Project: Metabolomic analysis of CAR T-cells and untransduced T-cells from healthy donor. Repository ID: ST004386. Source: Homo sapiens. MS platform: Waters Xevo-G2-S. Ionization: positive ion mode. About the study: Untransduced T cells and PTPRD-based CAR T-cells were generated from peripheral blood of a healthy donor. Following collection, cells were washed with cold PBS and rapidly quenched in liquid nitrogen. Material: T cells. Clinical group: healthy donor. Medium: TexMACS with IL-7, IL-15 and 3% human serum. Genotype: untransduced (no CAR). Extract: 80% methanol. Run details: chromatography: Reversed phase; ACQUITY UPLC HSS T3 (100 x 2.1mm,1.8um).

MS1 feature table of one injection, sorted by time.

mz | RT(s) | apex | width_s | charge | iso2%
794.647 | 1070 | 5.4e4 | 4 | - | -
617.570 | 1070 | 4.9e4 | 4 | - | -
373.150 | 1070 | 3.8e4 | 87 | - | -
935.666 | 1071 | 2.4e5 | 5 | 1 | -
328.347 | 1071 | 2.2e5 | 4 | - | -
497.387 | 1071 | 1.9e5 | 6 | - | -
979.697 | 1071 | 1.8e5 | 4 | 1 | -
1023.724 | 1071 | 1.3e5 | 4 | 1 | -
607.442 | 1071 | 1.3e5 | 25 | 1 | -
913.682 | 1071 | 9.1e4 | 4 | - | -
1067.757 | 1071 | 8.7e4 | 4 | - | -
421.248 | 1071 | 8.6e4 | 171 | - | -
637.445 | 1071 | 7.8e4 | 5 | - | -
957.713 | 1071 | 7.5e4 | 4 | - | -
930.710 | 1071 | 7.3e4 | 4 | - | -
951.639 | 1071 | 7.1e4 | 4 | - | -
825.623 | 1071 | 6.7e4 | 4 | - | -
974.740 | 1071 | 6.3e4 | 4 | - | -
501.341 | 1071 | 6.2e4 | 4 | - | -
995.674 | 1071 | 5.8e4 | 4 | - | -
1111.786 | 1071 | 5.3e4 | 4 | - | -
788.585 | 1071 | 4.9e4 | 7 | - | -
495.300 | 1071 | 4.9e4 | 25 | - | -
651.519 | 1071 | 2.8e4 | 4 | - | -
447.381 | 1072 | 2.2e5 | 7 | - | -
703.626 | 1072 | 1.8e5 | 12 | 1 | -
301.098 | 1072 | 1.7e5 | 45 | 1 | -
832.637 | 1072 | 1.7e5 | 9 | 1 | -
349.210 | 1072 | 1.6e5 | 45 | - | -
369.381 | 1072 | 1.6e5 | 6 | - | -
649.501 | 1072 | 1.4e5 | 10 | - | -
782.621 | 1072 | 1.4e5 | 24 | 1 | -
813.750 | 1072 | 1.3e5 | 9 | 1 | -
722.588 | 1072 | 1.3e5 | 15 | - | -
577.565 | 1072 | 1.3e5 | 6 | - | -
441.337 | 1072 | 1.3e5 | 42 | 1 | -
579.583 | 1072 | 1.3e5 | 6 | 1 | -
881.827 | 1072 | 1.2e5 | 7 | 1 | -
705.578 | 1072 | 1.2e5 | 5 | - | -
661.592 | 1072 | 1.1e5 | 10 | 1 | -
648.512 | 1072 | 1.1e5 | 7 | - | -
745.684 | 1072 | 1.1e5 | 18 | 1 | -
855.810 | 1072 | 1.1e5 | 7 | 1 | -
551.549 | 1072 | 1.0e5 | 6 | 1 | -
977.823 | 1072 | 1.0e5 | 4 | - | -
853.797 | 1072 | 8.5e4 | 7 | 1 | -
511.401 | 1072 | 8.4e4 | 9 | - | -
313.298 | 1072 | 8.1e4 | 7 | - | -
439.414 | 1072 | 8.0e4 | 4 | - | -
879.811 | 1072 | 7.9e4 | 6 | 1 | -
433.217 | 1072 | 7.8e4 | 35 | - | -
689.617 | 1072 | 7.6e4 | 10 | - | -
787.728 | 1072 | 7.3e4 | 19 | - | -
479.518 | 1072 | 7.2e4 | 6 | - | -
354.221 | 1072 | 7.1e4 | 6 | - | -
897.802 | 1072 | 6.8e4 | 20 | 1 | -
385.377 | 1072 | 6.3e4 | 6 | - | -
336.247 | 1072 | 6.2e4 | 6 | - | -
815.762 | 1072 | 6.2e4 | 8 | - | -
495.479 | 1072 | 6.1e4 | 7 | - | -
869.767 | 1072 | 5.9e4 | 8 | 1 | -
523.516 | 1072 | 5.9e4 | 5 | - | -
425.168 | 1072 | 5.8e4 | 95 | - | -
877.800 | 1072 | 5.7e4 | 6 | - | -
427.421 | 1072 | 5.6e4 | 7 | - | -
857.826 | 1072 | 5.5e4 | 8 | - | -
531.300 | 1072 | 5.5e4 | 41 | - | -
733.622 | 1072 | 5.4e4 | 6 | - | -
226.968 | 1072 | 5.4e4 | 203 | - | -
549.534 | 1072 | 5.1e4 | 6 | - | -
447.234 | 1072 | 5.1e4 | 41 | - | -
371.348 | 1072 | 5.1e4 | 25 | - | -
895.787 | 1072 | 4.9e4 | 17 | - | -
419.350 | 1072 | 4.9e4 | 6 | - | -
883.844 | 1072 | 4.9e4 | 10 | - | -
551.372 | 1072 | 4.6e4 | 23 | - | -
227.218 | 1072 | 4.4e4 | 28 | - | -
474.957 | 1072 | 4.4e4 | 32 | - | -
397.325 | 1072 | 4.3e4 | 14 | - | -
905.830 | 1072 | 4.2e4 | 8 | - | -
537.533 | 1072 | 4.1e4 | 5 | - | -
493.534 | 1072 | 4.0e4 | 8 | - | -
461.251 | 1072 | 3.9e4 | 55 | - | -
783.710 | 1072 | 3.9e4 | 8 | - | -
743.527 | 1072 | 3.8e4 | 19 | - | -
409.416 | 1072 | 3.8e4 | 7 | - | -
451.191 | 1072 | 3.8e4 | 38 | - | -
871.786 | 1072 | 3.7e4 | 35 | - | -
692.713 | 1072 | 3.6e4 | 4 | - | -
363.203 | 1072 | 3.6e4 | 9 | - | -
495.417 | 1072 | 3.5e4 | 14 | - | -
383.229 | 1072 | 3.5e4 | 11 | - | -
453.198 | 1072 | 3.4e4 | 68 | - | -
338.369 | 1072 | 3.4e4 | 14 | - | -
921.800 | 1072 | 3.4e4 | 17 | - | -
327.104 | 1072 | 3.3e4 | 25 | - | -
149.034 | 1072 | 3.2e4 | 9 | - | -
509.500 | 1072 | 3.1e4 | 13 | - | -
648.681 | 1072 | 3.0e4 | 6 | - | -
691.551 | 1072 | 2.9e4 | 7 | - | -
288.276 | 1072 | 2.9e4 | 19 | - | -
493.163 | 1072 | 2.9e4 | 96 | - | -
407.371 | 1072 | 2.9e4 | 5 | - | -
361.297 | 1072 | 2.9e4 | 4 | - | -
479.231 | 1072 | 2.8e4 | 12 | - | -
499.195 | 1072 | 2.8e4 | 7 | - | -
509.298 | 1072 | 2.7e4 | 160 | - | -
305.180 | 1073 | 2.1e5 | 45 | 1 | -
861.658 | 1073 | 9.0e4 | 8 | 1 | -
490.465 | 1073 | 8.3e4 | 12 | - | -
823.682 | 1073 | 8.2e4 | 5 | - | -
817.635 | 1073 | 6.3e4 | 9 | - | -
500.011 | 1073 | 6.2e4 | 25 | - | -
594.968 | 1073 | 4.9e4 | 35 | - | -
497.319 | 1073 | 4.7e4 | 8 | - | -
465.268 | 1073 | 3.7e4 | 7 | - | -
365.184 | 1073 | 3.2e4 | 44 | - | -
876.664 | 1073 | 3.0e4 | 14 | - | -
840.710 | 1074 | 2.1e5 | 7 | 1 | -
859.647 | 1074 | 7.7e4 | 17 | - | -
635.467 | 1074 | 7.1e4 | 9 | - | -
903.681 | 1074 | 3.2e4 | 11 | - | -
615.547 | 1075 | 5.5e4 | 12 | - | -
562.444 | 1075 | 4.3e4 | 7 | - | -
526.974 | 1075 | 2.8e4 | 32 | - | -
591.431 | 1076 | 8.1e4 | 16 | - | -
503.364 | 1076 | 8.0e4 | 6 | - | -
831.594 | 1076 | 5.2e4 | 11 | - | -
657.417 | 1076 | 3.3e4 | 11 | - | -
851.640 | 1077 | 2.4e5 | 3 | - | -
895.669 | 1077 | 1.6e5 | 4 | - | -
582.505 | 1077 | 1.5e5 | 5 | - | -
518.499 | 1077 | 1.3e5 | 19 | - | -
939.696 | 1077 | 1.0e5 | 4 | - | -
471.143 | 1077 | 9.2e4 | 6 | - | -
385.265 | 1077 | 8.9e4 | 11 | - | -
823.579 | 1077 | 8.9e4 | 5 | - | -
890.708 | 1077 | 8.8e4 | 4 | - | -
459.328 | 1077 | 8.5e4 | 7 | - | -
515.390 | 1077 | 8.1e4 | 7 | - | -
785.639 | 1077 | 7.5e4 | 5 | - | -
481.854 | 1077 | 7.2e4 | 55 | - | -
847.685 | 1077 | 5.9e4 | 4 | - | -
983.728 | 1077 | 5.8e4 | 4 | - | -
473.139 | 1077 | 5.8e4 | 5 | - | -
934.746 | 1077 | 5.5e4 | 4 | - | -
409.215 | 1077 | 4.7e4 | 182 | - | -
431.202 | 1077 | 4.6e4 | 11 | - | -
485.380 | 1077 | 3.8e4 | 9 | - | -
781.576 | 1077 | 3.2e4 | 7 | - | -
553.014 | 1077 | 2.8e4 | 11 | - | -
670.566 | 1078 | 2.5e5 | 5 | - | -
714.596 | 1078 | 2.2e5 | 5 | - | -
626.535 | 1078 | 2.2e5 | 5 | - | -
758.627 | 1078 | 2.1e5 | 7 | 1 | -
523.402 | 1078 | 1.7e5 | 6 | 1 | -
691.498 | 1078 | 1.3e5 | 5 | - | -
735.527 | 1078 | 1.2e5 | 5 | - | -
779.553 | 1078 | 9.4e4 | 5 | - | -
463.462 | 1078 | 7.9e4 | 5 | - | -
670.668 | 1078 | 5.8e4 | 5 | - | -
483.408 | 1078 | 5.2e4 | 9 | - | -
787.557 | 1078 | 4.5e4 | 17 | - | -
529.410 | 1078 | 2.9e4 | 9 | - | -
854.689 | 1078 | 2.9e4 | 6 | - | -
771.584 | 1079 | 2.1e5 | 10 | - | -
576.054 | 1079 | 3.7e4 | 30 | - | -
561.986 | 1079 | 3.3e4 | 26 | - | -
727.554 | 1081 | 2.3e5 | 10 | 1 | -
231.228 | 1081 | 8.4e4 | 6 | - | -
535.023 | 1081 | 7.3e4 | 30 | - | -
480.458 | 1081 | 3.6e4 | 24 | - | -
621.454 | 1081 | 3.4e4 | 6 | - | -
378.386 | 1081 | 3.2e4 | 126 | - | -
817.619 | 1082 | 9.2e4 | 9 | - | -
830.613 | 1082 | 7.0e4 | 22 | - | -
525.329 | 1082 | 6.7e4 | 45 | - | -
370.377 | 1082 | 3.1e4 | 5 | - | -
570.429 | 1082 | 3.1e4 | 10 | - | -
796.679 | 1083 | 2.4e5 | 8 | 1 | -
683.527 | 1083 | 9.8e4 | 9 | - | -
547.432 | 1083 | 9.6e4 | 9 | - | -
609.516 | 1083 | 8.2e4 | 7 | - | -
779.649 | 1083 | 7.5e4 | 5 | - | -
495.372 | 1083 | 5.9e4 | 4 | - | -
583.433 | 1083 | 5.6e4 | 12 | 2 | -
339.207 | 1083 | 4.0e4 | 6 | - | -
511.335 | 1083 | 3.6e4 | 4 | - | -
579.586 | 1083 | 3.4e4 | 14 | 1 | -
367.243 | 1083 | 3.0e4 | 9 | - | -
383.234 | 1083 | 2.7e4 | 5 | - | -
705.573 | 1084 | 9.2e4 | 14 | - | -
784.649 | 1084 | 7.8e4 | 12 | - | -
380.240 | 1084 | 6.5e4 | 6 | - | -
437.358 | 1084 | 5.9e4 | 4 | - | -
814.620 | 1084 | 5.5e4 | 8 | - | -
691.564 | 1084 | 4.0e4 | 18 | - | -
955.835 | 1084 | 3.4e4 | 17 | 1 | -
763.663 | 1084 | 3.0e4 | 11 | - | -
524.507 | 1084 | 3.0e4 | 37 | - | -
874.651 | 1084 | 3.0e4 | 7 | - | -
382.238 | 1084 | 2.8e4 | 4 | - | -
412.218 | 1084 | 2.8e4 | 8 | - | -
639.492 | 1085 | 5.2e4 | 9 | - | -
481.390 | 1086 | 2.0e5 | 5 | 1 | -
383.350 | 1086 | 6.2e4 | 5 | - | -
915.745 | 1086 | 4.8e4 | 7 | 1 | 35
307.213 | 1086 | 3.6e4 | 11 | - | -
569.440 | 1087 | 2.4e5 | 6 | 1 | -
525.418 | 1087 | 2.3e5 | 5 | - | -
485.342 | 1087 | 1.5e5 | 10 | 1 | -
492.446 | 1087 | 1.1e5 | 9 | 1 | -
613.478 | 1087 | 1.0e5 | 4 | - | -
309.303 | 1087 | 5.3e4 | 8 | - | -
849.661 | 1087 | 3.6e4 | 6 | - | -
789.587 | 1087 | 3.6e4 | 4 | - | -
186.236 | 1088 | 2.1e5 | 218 | - | -
595.463 | 1088 | 2.9e4 | 7 | - | -
553.433 | 1089 | 7.1e4 | 44 | - | -
293.307 | 1090 | 1.1e5 | 4 | - | -
1049.745 | 1090 | 4.3e4 | 4 | - | -
275.295 | 1090 | 3.6e4 | 4 | - | -
675.598 | 1091 | 1.9e5 | 14 | 1 | 15
617.511 | 1091 | 3.6e4 | 8 | - | -
503.372 | 1091 | 3.4e4 | 7 | - | -
815.615 | 1092 | 6.9e4 | 4 | - | -
1005.713 | 1092 | 6.6e4 | 4 | - | -
112.020 | 1092 | 2.9e4 | 41 | - | -
752.649 | 1093 | 2.4e5 | 7 | 1 | -
581.484 | 1093 | 9.2e4 | 8 | 1 | -
773.582 | 1093 | 7.8e4 | 9 | 1 | -
735.619 | 1093 | 7.8e4 | 9 | 1 | -
665.481 | 1093 | 6.6e4 | 9 | - | -
780.685 | 1093 | 3.2e4 | 4 | - | -
846.721 | 1093 | 3.1e4 | 9 | - | -
599.500 | 1094 | 2.0e5 | 5 | - | -
526.524 | 1094 | 1.2e5 | 12 | 1 | -
851.673 | 1094 | 1.2e5 | 12 | 1 | -
771.587 | 1094 | 1.1e5 | 5 | - | -
622.576 | 1094 | 1.1e5 | 5 | - | -
548.509 | 1094 | 1.0e5 | 14 | - | -
383.354 | 1094 | 5.2e4 | 12 | - | -
788.538 | 1094 | 4.1e4 | 11 | - | -
541.489 | 1094 | 2.8e4 | 11 | - | -
917.656 | 1095 | 5.8e4 | 4 | - | -
549.520 | 1095 | 5.8e4 | 18 | - | -
737.550 | 1095 | 4.7e4 | 9 | - | -
850.654 | 1095 | 4.2e4 | 9 | - | -
573.478 | 1095 | 4.0e4 | 9 | - | -
808.642 | 1095 | 2.8e4 | 26 | - | -
836.673 | 1095 | 2.7e4 | 9 | - | -
378.318 | 1096 | 2.5e5 | 4 | 2 | -
381.328 | 1096 | 1.4e5 | 4 | - | -
341.331 | 1096 | 1.2e5 | 4 | - | -
511.298 | 1096 | 1.1e5 | 6 | - | -
364.285 | 1096 | 5.4e4 | 5 | - | -
723.528 | 1096 | 5.1e4 | 9 | - | -
270.264 | 1096 | 4.8e4 | 13 | - | -
367.365 | 1096 | 4.8e4 | 8 | - | -
238.160 | 1096 | 4.5e4 | 5 | - | -
211.675 | 1096 | 4.1e4 | 5 | - | -
874.637 | 1096 | 4.0e4 | 7 | - | -
579.289 | 1096 | 3.4e4 | 5 | - | -
537.430 | 1096 | 3.3e4 | 23 | - | -
249.167 | 1096 | 3.3e4 | 5 | - | -
856.629 | 1096 | 3.1e4 | 22 | - | -
428.330 | 1096 | 3.0e4 | 6 | - | -
709.497 | 1096 | 2.9e4 | 14 | - | -
232.191 | 1096 | 2.8e4 | 5 | - | -
727.550 | 1097 | 1.1e5 | 7 | - | -
705.578 | 1097 | 6.1e4 | 12 | - | -
873.623 | 1097 | 4.2e4 | 4 | - | -
834.663 | 1097 | 4.2e4 | 16 | - | -
520.551 | 1097 | 3.0e4 | 14 | - | -
815.692 | 1098 | 8.5e4 | 6 | 1 | -
498.493 | 1098 | 6.2e4 | 9 | - | -
520.476 | 1098 | 6.0e4 | 8 | 1 | -
468.439 | 1098 | 3.8e4 | 122 | - | -
598.530 | 1098 | 3.4e4 | 30 | - | -
611.463 | 1098 | 3.0e4 | 26 | 2 | -
509.387 | 1098 | 2.9e4 | 7 | - | -
838.765 | 1099 | 5.5e4 | 8 | 1 | -
513.423 | 1100 | 2.9e4 | 11 | - | -
684.683 | 1101 | 8.6e4 | 6 | 1 | -
612.459 | 1101 | 4.4e4 | 13 | 2 | -
965.716 | 1101 | 4.2e4 | 4 | - | -
878.890 | 1101 | 4.1e4 | 6 | 1 | -
529.447 | 1101 | 3.9e4 | 12 | - | -
311.331 | 1102 | 3.6e4 | 4 | - | -
680.575 | 1102 | 3.6e4 | 10 | - | -
859.649 | 1102 | 2.9e4 | 4 | - | -
763.656 | 1102 | 2.8e4 | 23 | - | -
921.688 | 1103 | 6.0e4 | 5 | - | -
298.334 | 1103 | 5.9e4 | 5 | - | -
916.731 | 1103 | 4.8e4 | 4 | - | -
708.614 | 1104 | 1.8e5 | 8 | 1 | -
1049.890 | 1104 | 6.2e4 | 4 | - | -
736.649 | 1104 | 6.0e4 | 7 | - | -
230.266 | 1104 | 2.8e4 | 170 | - | -
877.658 | 1105 | 9.3e4 | 4 | - | -
537.355 | 1105 | 7.5e4 | 9 | - | -
872.701 | 1105 | 6.2e4 | 4 | - | -
729.550 | 1105 | 6.1e4 | 9 | 1 | -
691.586 | 1105 | 5.1e4 | 8 | - | -
319.323 | 1105 | 5.1e4 | 5 | - | -
511.401 | 1106 | 3.1e4 | 9 | - | -
497.381 | 1106 | 2.7e4 | 11 | - | -
833.630 | 1107 | 9.4e4 | 5 | - | -
525.417 | 1108 | 5.3e4 | 9 | - | -
485.419 | 1108 | 3.4e4 | 11 | - | -
655.565 | 1108 | 2.8e4 | 10 | - | -
679.494 | 1109 | 1.1e5 | 7 | 1 | -
727.551 | 1109 | 7.5e4 | 4 | - | -
705.571 | 1109 | 4.2e4 | 20 | - | -
284.199 | 1109 | 2.9e4 | 9 | - | -
149.035 | 1110 | 1.0e5 | 9 | - | -
307.214 | 1110 | 9.9e4 | 9 | 1 | -
789.596 | 1110 | 9.2e4 | 4 | - | -
784.646 | 1110 | 6.3e4 | 6 | - | -
531.339 | 1110 | 5.7e4 | 6 | - | -
469.583 | 1110 | 4.0e4 | 5 | - | -
163.051 | 1110 | 3.9e4 | 10 | - | -
931.720 | 1110 | 3.8e4 | 6 | - | -
893.764 | 1110 | 3.3e4 | 55 | 1 | -
289.200 | 1110 | 3.2e4 | 9 | - | -
547.408 | 1110 | 3.1e4 | 54 | - | -
577.431 | 1110 | 2.9e4 | 8 | - | -
386.207 | 1111 | 4.9e4 | 25 | - | -
167.046 | 1111 | 3.6e4 | 7 | - | -
840.652 | 1111 | 3.2e4 | 11 | - | -
427.417 | 1111 | 3.0e4 | 27 | - | -
607.441 | 1112 | 4.9e4 | 19 | 1 | -
723.533 | 1112 | 4.2e4 | 13 | - | -
652.499 | 1112 | 3.4e4 | 11 | - | -
719.595 | 1112 | 2.8e4 | 20 | - | -
529.460 | 1114 | 4.9e4 | 13 | - | -
311.319 | 1114 | 4.4e4 | 8 | - | -
416.314 | 1114 | 2.8e4 | 39 | - | -
823.579 | 1115 | 2.0e5 | 24 | 1 | 20
845.563 | 1115 | 6.2e4 | 23 | 1 | -
746.610 | 1115 | 4.9e4 | 7 | - | -
629.423 | 1115 | 4.7e4 | 16 | - | -
415.291 | 1115 | 3.7e4 | 10 | - | -
328.257 | 1115 | 3.2e4 | 167 | - | -
815.761 | 1115 | 2.9e4 | 49 | - | -
869.773 | 1116 | 3.3e4 | 47 | 1 | -
369.381 | 1117 | 2.2e5 | 18 | 1 | -
429.407 | 1117 | 7.0e4 | 8 | 1 | -
701.616 | 1118 | 2.4e5 | 11 | 1 | 20
466.355 | 1118 | 4.5e4 | 11 | 2 | -
861.538 | 1118 | 3.2e4 | 21 | 1 | -
372.286 | 1118 | 3.1e4 | 115 | - | -
692.623 | 1118 | 3.0e4 | 6 | - | -
537.432 | 1118 | 3.0e4 | 13 | - | -
491.496 | 1119 | 1.6e5 | 5 | - | -
545.508 | 1119 | 1.5e5 | 4 | 1 | -
909.719 | 1119 | 1.1e5 | 14 | 1 | 17
708.560 | 1119 | 6.5e4 | 17 | - | -
664.587 | 1119 | 6.4e4 | 7 | 1 | -
591.433 | 1119 | 3.9e4 | 102 | - | -
904.764 | 1119 | 3.3e4 | 11 | - | -
848.616 | 1120 | 3.6e4 | 5 | - | -
790.630 | 1121 | 5.5e4 | 15 | - | -
826.590 | 1121 | 5.0e4 | 4 | 2 | -
558.724 | 1121 | 4.8e4 | 5 | 3 | -
824.109 | 1121 | 3.9e4 | 4 | - | -
542.729 | 1121 | 3.7e4 | 4 | - | -
631.530 | 1121 | 3.6e4 | 8 | - | -
782.569 | 1122 | 1.1e5 | 6 | 2 | -
780.081 | 1122 | 9.1e4 | 6 | 2 | -
333.177 | 1122 | 8.1e4 | 267 | - | -
733.593 | 1122 | 7.8e4 | 10 | - | -
529.372 | 1122 | 7.3e4 | 6 | 3 | -
805.082 | 1122 | 6.6e4 | 5 | - | -
802.096 | 1122 | 6.3e4 | 4 | 1 | -
544.046 | 1122 | 5.9e4 | 4 | - | -
527.716 | 1122 | 4.8e4 | 4 | 3 | -
814.623 | 1122 | 4.5e4 | 11 | - | -
777.607 | 1122 | 4.0e4 | 10 | - | -
577.420 | 1122 | 2.7e4 | 32 | - | -
738.537 | 1123 | 2.2e5 | 6 | 2 | -
736.053 | 1123 | 1.8e5 | 6 | 2 | -
760.549 | 1123 | 1.3e5 | 5 | 2 | -
758.066 | 1123 | 1.3e5 | 5 | 2 | -
500.015 | 1123 | 7.4e4 | 6 | - | -
514.693 | 1123 | 7.2e4 | 5 | 3 | -
768.532 | 1123 | 5.6e4 | 5 | - | -
513.042 | 1123 | 5.0e4 | 5 | - | -
750.064 | 1123 | 4.6e4 | 5 | - | -
279.180 | 1124 | 2.5e5 | 6 | - | -
714.037 | 1124 | 2.4e5 | 5 | 2 | -
475.274 | 1124 | 1.9e5 | 6 | - | -
167.046 | 1124 | 1.1e5 | 6 | - | -
724.504 | 1124 | 9.5e4 | 5 | 2 | -
746.518 | 1124 | 7.3e4 | 5 | 2 | -
859.674 | 1124 | 7.3e4 | 8 | 1 | -
256.165 | 1124 | 7.2e4 | 5 | - | -
728.052 | 1124 | 6.9e4 | 5 | - | -
706.036 | 1124 | 6.7e4 | 6 | - | -
543.268 | 1124 | 6.0e4 | 5 | - | -
